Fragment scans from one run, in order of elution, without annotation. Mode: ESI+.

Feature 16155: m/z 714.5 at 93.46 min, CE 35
573.6 <100>
695.5 <5>

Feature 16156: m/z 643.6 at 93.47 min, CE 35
625.3 <100>
335.5 <57>
626.4 <26>
355.0 <25>
585.5 <24>
583.5 <21>
281.3 <17>
611.5 <17>
467.2 <16>
367.3 <16>
597.5 <15>
423.3 <15>
609.0 <15>
569.2 <15>
508.5 <14>
219.1 <14>
471.2 <14>
483.3 <14>
523.4 <14>
424.5 <12>
421.3 <12>
223.4 <12>
279.1 <12>
445.3 <12>
487.4 <12>
587.0 <11>
331.3 <11>
607.3 <11>

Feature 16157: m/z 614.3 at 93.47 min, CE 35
227.2 <100>
596.6 <93>
597.3 <68>
572.3 <29>
595.8 <24>
529.4 <16>
359.2 <14>
564.0 <13>
555.3 <13>
333.3 <11>
565.5 <11>
540.1 <9>
307.3 <9>
290.9 <9>
382.6 <9>
337.3 <9>
365.3 <8>
271.2 <8>
306.7 <8>
584.0 <8>
543.2 <8>
577.8 <8>
250.9 <8>
295.2 <8>
244.9 <7>
409.4 <7>
471.1 <7>
505.3 <7>

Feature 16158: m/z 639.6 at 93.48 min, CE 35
621.6 <100>
389.3 <92>
407.0 <44>
620.9 <41>
371.4 <36>
611.5 <30>
565.4 <29>
369.3 <27>
387.2 <27>
493.3 <21>
351.4 <14>
551.2 <12>
337.2 <10>
549.5 <10>
283.1 <9>
585.3 <9>
189.0 <9>
405.1 <9>
430.3 <9>
451.3 <8>
581.6 <8>
427.6 <8>
191.1 <8>
560.5 <8>
589.8 <8>
441.3 <8>
505.7 <7>
616.7 <7>

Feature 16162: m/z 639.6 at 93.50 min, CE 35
621.5 <100>
389.3 <69>
407.0 <49>
387.2 <24>
509.3 <18>
371.2 <17>
369.4 <16>
611.6 <11>
430.1 <9>
388.7 <8>
580.5 <7>
359.3 <7>
467.0 <7>
603.2 <7>
523.3 <6>
451.5 <6>
228.9 <6>
575.4 <6>
579.5 <6>
311.4 <5>
594.2 <5>
551.3 <5>
593.3 <5>
616.1 <5>
218.8 <5>
549.6 <5>
339.5 <5>
351.4 <4>

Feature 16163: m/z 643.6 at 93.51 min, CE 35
625.4 <100>
335.5 <59>
607.5 <26>
611.3 <22>
597.4 <14>
626.2 <11>
598.2 <10>
555.3 <10>
463.5 <10>
612.3 <10>
452.7 <10>
600.7 <9>
585.6 <9>
479.6 <9>
411.3 <9>
599.6 <9>
357.4 <8>
223.1 <8>
269.1 <8>
407.3 <7>
323.3 <7>
353.0 <7>
307.3 <7>
579.9 <7>
598.8 <7>
604.2 <7>
336.5 <7>
459.5 <6>

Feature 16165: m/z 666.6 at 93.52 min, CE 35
649.5 <100>
607.4 <23>
648.6 <17>
337.0 <15>
535.2 <13>
650.4 <13>
445.1 <13>
321.4 <13>
439.6 <13>
441.4 <11>
621.1 <11>
583.4 <11>
569.6 <11>
299.2 <11>
563.4 <10>
419.4 <10>
553.4 <10>
406.8 <10>
604.5 <10>
467.5 <9>
593.4 <9>
327.3 <9>
561.0 <8>
523.1 <8>
309.4 <7>
287.3 <7>
511.5 <7>
495.4 <7>

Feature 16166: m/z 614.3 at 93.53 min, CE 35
596.2 <100>
597.3 <79>
227.3 <61>
572.2 <24>
582.5 <22>
573.0 <16>
569.0 <14>
578.5 <13>
549.2 <13>
529.5 <13>
547.3 <13>
307.3 <11>
333.6 <11>
493.6 <10>
579.5 <10>
516.3 <10>
436.5 <10>
573.7 <10>
465.2 <9>
554.4 <9>
526.5 <9>
586.1 <8>
542.0 <8>
533.3 <8>
415.0 <8>
565.6 <7>
309.4 <7>
478.2 <7>

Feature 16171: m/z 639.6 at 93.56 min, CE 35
621.4 <100>
389.3 <67>
387.2 <45>
611.4 <35>
407.2 <28>
406.5 <21>
369.4 <13>
593.4 <12>
371.2 <11>
367.1 <11>
205.0 <10>
403.5 <10>
551.3 <9>
549.3 <8>
563.4 <8>
291.1 <8>
249.4 <8>
437.3 <8>
359.6 <7>
579.3 <7>
565.2 <7>
271.2 <7>
219.0 <6>
232.6 <6>
435.2 <6>
622.4 <6>
409.2 <5>
590.3 <5>

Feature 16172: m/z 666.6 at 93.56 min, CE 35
649.6 <100>
631.2 <24>
495.6 <17>
633.3 <16>
371.1 <13>
435.1 <13>
439.4 <12>
401.4 <12>
381.3 <11>
609.3 <10>
621.2 <10>
403.2 <10>
251.2 <9>
650.6 <8>
373.2 <7>
555.2 <7>
484.4 <7>
623.7 <7>
369.4 <7>
477.1 <7>
648.9 <7>
521.1 <7>
550.5 <7>
347.3 <7>
323.2 <7>
389.5 <6>
437.3 <6>
219.0 <6>

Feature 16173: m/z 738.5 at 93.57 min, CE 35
597.5 <100>
598.5 <52>

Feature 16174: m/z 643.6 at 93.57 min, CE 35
627.4 <100>
626.4 <89>
643.7 <49>
609.3 <34>
542.2 <33>
583.8 <29>
608.6 <27>
591.7 <26>
570.7 <25>
587.5 <24>
456.3 <24>
573.4 <24>
372.8 <21>
600.3 <20>
453.2 <20>
457.5 <18>
421.1 <18>
424.2 <18>
523.9 <17>
469.4 <17>
472.6 <16>
410.4 <16>
566.9 <16>
470.1 <16>
544.7 <16>
621.9 <16>
610.8 <16>
557.0 <15>

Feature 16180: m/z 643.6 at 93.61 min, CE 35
625.2 <100>
335.5 <40>
395.5 <17>
626.0 <17>
429.4 <17>
393.9 <16>
521.3 <16>
441.2 <16>
336.6 <14>
353.2 <12>
607.1 <12>
529.6 <11>
601.9 <11>
331.1 <11>
291.2 <10>
371.9 <10>
453.1 <10>
226.0 <10>
309.2 <10>
283.1 <9>
608.2 <9>
553.4 <9>
311.3 <9>
421.2 <9>
609.2 <9>
565.4 <8>
569.1 <8>
397.1 <8>

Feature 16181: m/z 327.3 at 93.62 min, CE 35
310.3 <100>
309.4 <12>
250.2 <9>
214.1 <7>
292.3 <6>
282.2 <5>

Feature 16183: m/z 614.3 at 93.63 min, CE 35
597.3 <100>
596.5 <63>
227.2 <60>
572.1 <45>
578.4 <38>
582.9 <24>
568.1 <23>
568.9 <22>
550.2 <21>
595.7 <20>
352.5 <16>
524.4 <16>
332.5 <15>
498.5 <14>
445.8 <14>
441.6 <13>
359.2 <12>
579.4 <12>
287.0 <12>
415.2 <11>
553.3 <11>
561.1 <10>
351.9 <10>
308.6 <10>
306.5 <10>
532.6 <9>
533.3 <9>
434.2 <9>

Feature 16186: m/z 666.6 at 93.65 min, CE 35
648.7 <100>
631.0 <53>
578.0 <29>
630.4 <28>
352.5 <23>
575.3 <22>
451.3 <22>
506.4 <21>
503.4 <19>
649.4 <19>
617.1 <18>
387.9 <18>
311.9 <18>
460.5 <17>
494.4 <15>
548.6 <14>
632.3 <14>
530.4 <13>
538.5 <13>
606.3 <13>
209.0 <13>
536.8 <12>
648.0 <12>
576.3 <12>
599.7 <12>
518.6 <11>
343.1 <11>
579.3 <11>

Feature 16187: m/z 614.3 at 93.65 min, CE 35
572.4 <100>
596.4 <99>
597.1 <88>
227.2 <45>
555.2 <44>
595.4 <41>
579.1 <41>
553.1 <39>
352.5 <37>
550.0 <37>
567.9 <34>
578.1 <33>
334.1 <32>
529.4 <31>
547.4 <30>
582.6 <28>
563.4 <25>
564.8 <25>
509.5 <25>
525.3 <22>
441.5 <20>
253.1 <19>
532.3 <19>
538.4 <18>
222.1 <18>
536.3 <18>
513.5 <17>
357.4 <17>

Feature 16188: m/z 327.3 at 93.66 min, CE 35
310.2 <100>
309.4 <13>
250.2 <8>
214.2 <6>
143.0 <4>
282.2 <4>
292.3 <4>

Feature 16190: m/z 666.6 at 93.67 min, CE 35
649.9 <100>
649.0 <53>
609.3 <34>
605.6 <31>
479.3 <30>
593.6 <29>
634.9 <29>
493.4 <26>
378.3 <23>
596.3 <21>
323.4 <21>
505.2 <21>
439.5 <19>
467.3 <18>
481.2 <16>
271.0 <16>
521.1 <16>
579.3 <16>
650.8 <16>
386.8 <15>
567.4 <14>
379.8 <14>
419.3 <14>
537.4 <13>
621.5 <13>
580.5 <13>
383.3 <12>
553.5 <12>

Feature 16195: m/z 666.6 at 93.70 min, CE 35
648.3 <100>
630.7 <74>
649.2 <70>
311.3 <48>
536.3 <44>
442.4 <30>
613.2 <30>
634.4 <30>
650.7 <27>
518.6 <26>
328.8 <25>
579.8 <24>
309.1 <24>
195.5 <24>
578.5 <23>
263.3 <21>
605.3 <20>
609.7 <20>
337.2 <20>
406.4 <19>
416.0 <19>
599.3 <18>
569.3 <17>
336.1 <16>
403.4 <16>
368.4 <15>
606.8 <15>
480.7 <15>

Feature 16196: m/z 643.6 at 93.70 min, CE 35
625.3 <100>
335.6 <64>
583.5 <32>
569.1 <27>
576.1 <22>
609.6 <20>
371.2 <18>
383.2 <16>
367.6 <14>
408.8 <14>
393.3 <13>
265.3 <12>
373.3 <12>
607.5 <12>
523.4 <11>
626.2 <10>
608.4 <10>
553.1 <10>
467.3 <9>
391.3 <9>
345.3 <8>
428.1 <8>
475.3 <8>
613.8 <8>
585.6 <7>
457.5 <7>
479.2 <7>
269.9 <7>

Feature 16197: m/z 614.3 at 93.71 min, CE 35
596.3 <100>
572.3 <64>
227.3 <61>
352.4 <55>
511.2 <49>
519.3 <48>
573.1 <47>
551.5 <42>
597.4 <41>
595.6 <39>
381.3 <37>
513.2 <37>
579.2 <31>
327.4 <29>
505.0 <28>
306.7 <24>
583.3 <23>
407.3 <22>
534.4 <21>
331.4 <21>
478.2 <20>
379.5 <20>
567.6 <20>
575.5 <20>
468.2 <19>
230.2 <19>
413.3 <19>
481.2 <19>

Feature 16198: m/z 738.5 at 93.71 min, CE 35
597.5 <100>
598.6 <47>

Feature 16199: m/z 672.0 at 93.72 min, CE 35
653.4 <100>
654.4 <32>
567.2 <27>
625.5 <17>
597.4 <13>
250.8 <12>
641.4 <12>
265.3 <12>
419.2 <10>
539.4 <10>
397.4 <9>
413.4 <9>
453.2 <9>
387.3 <9>
581.4 <9>
635.4 <8>
379.4 <8>
221.1 <8>
377.3 <8>
490.0 <8>
465.3 <8>
436.4 <8>
573.6 <7>
313.0 <7>
347.3 <7>
645.6 <7>
483.3 <6>
655.3 <6>

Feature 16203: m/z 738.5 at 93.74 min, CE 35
597.5 <100>
598.5 <47>

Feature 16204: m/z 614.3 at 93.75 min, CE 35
595.8 <100>
572.2 <90>
597.4 <88>
596.5 <67>
568.4 <62>
227.1 <48>
573.2 <37>
387.6 <36>
526.6 <34>
555.4 <34>
578.4 <34>
546.7 <31>
484.4 <29>
317.4 <29>
305.8 <25>
504.7 <25>
569.7 <25>
524.3 <23>
389.5 <23>
565.3 <22>
511.6 <20>
439.2 <19>
422.2 <17>
349.2 <17>
283.3 <17>
550.8 <16>
391.5 <16>
306.6 <16>

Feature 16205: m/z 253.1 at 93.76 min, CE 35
150.9 <100>
235.2 <74>
253.2 <42>
225.1 <24>
197.1 <15>
238.1 <14>
211.0 <13>
207.0 <12>
217.1 <11>
195.0 <11>
179.0 <10>
126.9 <7>
123.0 <7>
177.0 <7>
194.1 <6>
168.9 <5>
94.9 <5>
151.9 <5>
154.1 <5>
239.2 <4>
139.1 <4>

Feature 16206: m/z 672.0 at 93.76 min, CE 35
653.5 <100>
654.5 <26>
625.5 <16>
555.8 <14>
567.2 <13>
417.5 <12>
635.7 <10>
409.4 <10>
626.5 <10>
423.8 <10>
332.3 <10>
599.6 <9>
419.2 <9>
638.8 <9>
636.4 <8>
439.3 <7>
566.1 <7>
525.6 <7>
307.2 <7>
449.4 <7>
611.1 <6>
512.5 <6>
591.2 <6>
583.0 <6>
255.1 <6>
435.1 <6>
329.2 <6>
265.4 <6>

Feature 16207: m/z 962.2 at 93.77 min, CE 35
831.4 <100>
927.4 <82>
901.7 <60>
575.5 <58>
481.0 <56>
413.4 <54>
943.6 <52>
589.1 <43>
473.5 <41>
827.6 <38>
609.3 <37>
797.6 <36>
533.2 <35>
781.7 <34>
377.5 <34>
855.7 <34>
487.8 <34>
569.5 <33>
856.9 <33>
443.1 <33>
383.4 <31>
366.3 <29>
945.3 <29>
416.3 <29>
344.8 <29>
930.5 <29>
869.5 <25>
833.5 <24>

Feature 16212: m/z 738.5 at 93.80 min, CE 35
597.5 <100>

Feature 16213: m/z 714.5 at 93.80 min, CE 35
573.6 <100>

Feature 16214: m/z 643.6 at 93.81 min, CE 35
625.4 <100>
599.7 <55>
513.3 <37>
335.4 <34>
607.3 <33>
568.7 <28>
576.3 <25>
390.8 <25>
351.3 <24>
557.2 <24>
626.3 <22>
608.7 <17>
383.3 <17>
333.3 <17>
595.3 <16>
615.4 <16>
590.6 <15>
497.4 <15>
569.5 <15>
585.3 <15>
469.2 <14>
443.3 <13>
593.9 <12>
385.2 <12>
371.1 <12>
507.3 <12>
267.2 <11>
455.2 <11>

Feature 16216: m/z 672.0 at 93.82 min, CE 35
653.4 <100>
654.5 <34>
583.3 <21>
265.2 <16>
625.5 <12>
427.2 <11>
636.3 <11>
567.0 <10>
611.8 <10>
613.2 <9>
541.4 <8>
497.8 <8>
598.3 <8>
411.5 <7>
384.3 <7>
637.3 <7>
419.2 <7>
337.3 <7>
357.0 <6>
527.3 <6>
614.3 <6>
277.0 <6>
515.6 <6>
365.6 <6>
597.2 <5>
311.1 <5>
642.1 <5>
421.3 <5>

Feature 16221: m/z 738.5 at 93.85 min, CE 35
597.5 <100>

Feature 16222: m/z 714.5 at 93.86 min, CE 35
573.5 <100>
696.5 <4>

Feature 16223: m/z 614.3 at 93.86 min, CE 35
572.6 <100>
596.7 <60>
596.0 <57>
597.4 <49>
569.2 <43>
579.3 <39>
555.5 <39>
565.1 <36>
352.2 <30>
534.7 <29>
567.8 <25>
577.8 <22>
175.3 <20>
523.9 <20>
334.1 <20>
429.4 <17>
419.5 <16>
305.1 <15>
481.0 <15>
337.3 <14>
554.5 <13>
532.3 <13>
281.0 <12>
205.1 <12>
428.5 <12>
422.5 <11>
447.2 <11>
531.0 <11>

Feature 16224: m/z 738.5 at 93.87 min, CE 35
599.6 <100>
598.4 <86>
722.6 <5>

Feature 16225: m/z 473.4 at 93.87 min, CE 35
455.3 <100>
285.1 <36>
325.4 <29>
428.7 <27>
341.4 <27>
439.3 <26>
413.2 <24>
427.5 <22>
399.2 <22>
299.2 <20>
293.1 <19>
367.0 <19>
267.1 <18>
209.2 <18>
353.2 <17>
181.2 <15>
381.6 <15>
416.4 <14>
441.3 <14>
417.3 <14>
295.2 <13>
456.7 <13>
446.5 <13>
211.1 <12>
241.1 <12>
415.4 <11>
254.9 <11>
458.4 <11>

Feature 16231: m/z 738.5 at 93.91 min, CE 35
597.4 <100>

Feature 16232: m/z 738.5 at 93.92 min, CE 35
598.8 <100>
599.5 <93>
598.0 <39>

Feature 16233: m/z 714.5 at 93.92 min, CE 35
573.5 <100>
695.8 <4>

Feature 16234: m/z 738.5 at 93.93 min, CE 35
597.5 <100>
598.6 <35>

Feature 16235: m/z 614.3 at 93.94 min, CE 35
573.4 <100>
596.4 <85>
597.1 <63>
572.4 <62>
595.5 <61>
352.4 <57>
550.3 <48>
420.8 <32>
556.2 <32>
534.4 <31>
509.4 <31>
586.1 <30>
567.8 <29>
405.2 <26>
349.2 <26>
308.5 <25>
465.8 <25>
555.3 <25>
505.4 <25>
579.3 <24>
221.1 <23>
578.5 <22>
584.5 <22>
547.2 <20>
529.4 <20>
466.6 <19>
553.2 <18>
566.4 <17>

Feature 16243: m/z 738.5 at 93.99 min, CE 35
599.5 <100>
598.5 <58>
597.7 <10>

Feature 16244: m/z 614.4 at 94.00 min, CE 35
596.4 <100>
572.4 <58>
333.9 <45>
597.3 <37>
307.3 <32>
573.3 <31>
555.4 <30>
354.5 <29>
534.3 <25>
433.3 <24>
329.0 <23>
306.3 <22>
550.4 <22>
352.3 <22>
338.3 <20>
543.5 <20>
254.4 <19>
595.6 <18>
569.3 <18>
563.3 <18>
561.2 <17>
450.4 <17>
447.5 <17>
484.4 <17>
323.4 <15>
227.2 <15>
257.2 <14>
203.2 <13>

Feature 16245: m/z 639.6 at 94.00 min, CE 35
621.6 <100>
389.3 <89>
407.1 <48>
387.2 <36>
565.3 <16>
620.6 <16>
369.4 <15>
406.4 <14>
371.1 <14>
607.4 <13>
611.5 <12>
593.4 <12>
563.4 <11>
218.9 <10>
425.3 <9>
363.3 <9>
411.3 <8>
261.0 <8>
581.3 <8>
595.1 <8>
451.4 <8>
233.2 <7>
605.1 <7>
562.6 <7>
505.3 <7>
578.8 <7>
345.3 <7>
491.2 <6>

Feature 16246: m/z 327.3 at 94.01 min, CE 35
310.3 <100>
309.4 <10>
282.3 <7>
250.3 <6>
228.1 <5>
292.3 <5>
214.1 <5>

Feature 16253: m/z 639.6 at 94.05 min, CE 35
389.2 <100>
621.5 <96>
407.1 <39>
387.1 <34>
406.3 <27>
611.5 <21>
371.3 <21>
620.9 <19>
551.2 <17>
369.3 <13>
563.3 <11>
469.2 <9>
367.2 <9>
425.5 <9>
593.4 <9>
341.0 <8>
389.9 <8>
537.4 <8>
391.1 <7>
487.3 <7>
351.3 <7>
395.2 <7>
581.4 <6>
393.2 <6>
205.2 <6>
311.5 <6>
197.0 <6>
289.2 <6>

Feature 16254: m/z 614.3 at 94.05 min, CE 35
595.6 <100>
596.5 <92>
572.3 <66>
334.2 <44>
555.1 <40>
573.2 <40>
568.8 <32>
567.7 <31>
352.3 <30>
345.5 <27>
440.0 <26>
550.7 <26>
510.6 <17>
417.5 <17>
547.5 <16>
570.3 <16>
307.0 <16>
305.3 <16>
509.2 <16>
531.4 <15>
481.3 <15>
479.4 <14>
598.8 <14>
586.1 <14>
233.2 <14>
265.1 <13>
398.9 <13>
532.9 <13>

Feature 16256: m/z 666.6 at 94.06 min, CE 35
649.7 <100>
650.8 <14>
593.4 <13>
565.3 <12>
267.1 <12>
435.2 <12>
335.3 <11>
323.3 <11>
607.5 <10>
312.5 <10>
635.4 <9>
609.7 <9>
369.3 <8>
537.4 <8>
287.2 <8>
632.1 <8>
421.5 <8>
486.4 <7>
567.4 <7>
485.3 <7>
401.4 <7>
633.2 <7>
365.4 <6>
583.1 <6>
285.3 <6>
339.4 <6>
651.5 <6>
459.4 <6>

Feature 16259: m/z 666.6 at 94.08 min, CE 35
648.3 <100>
649.2 <26>
631.0 <22>
273.4 <21>
458.2 <21>
650.3 <21>
536.4 <20>
585.6 <16>
478.4 <16>
349.4 <15>
378.0 <14>
641.9 <14>
599.6 <14>
311.4 <13>
412.6 <12>
635.5 <12>
608.4 <11>
439.6 <11>
379.2 <10>
552.6 <10>
448.3 <10>
619.8 <10>
236.2 <9>
517.4 <9>
551.3 <9>
617.4 <9>
592.1 <9>
262.3 <9>

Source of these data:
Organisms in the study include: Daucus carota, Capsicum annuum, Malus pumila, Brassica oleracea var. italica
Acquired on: LTQ-FT (Thermo Fisher Scientific)
Sample: tissue: fruit; isolate: KDRI2022_SE62_KP001; organism: Malus pumila
Study: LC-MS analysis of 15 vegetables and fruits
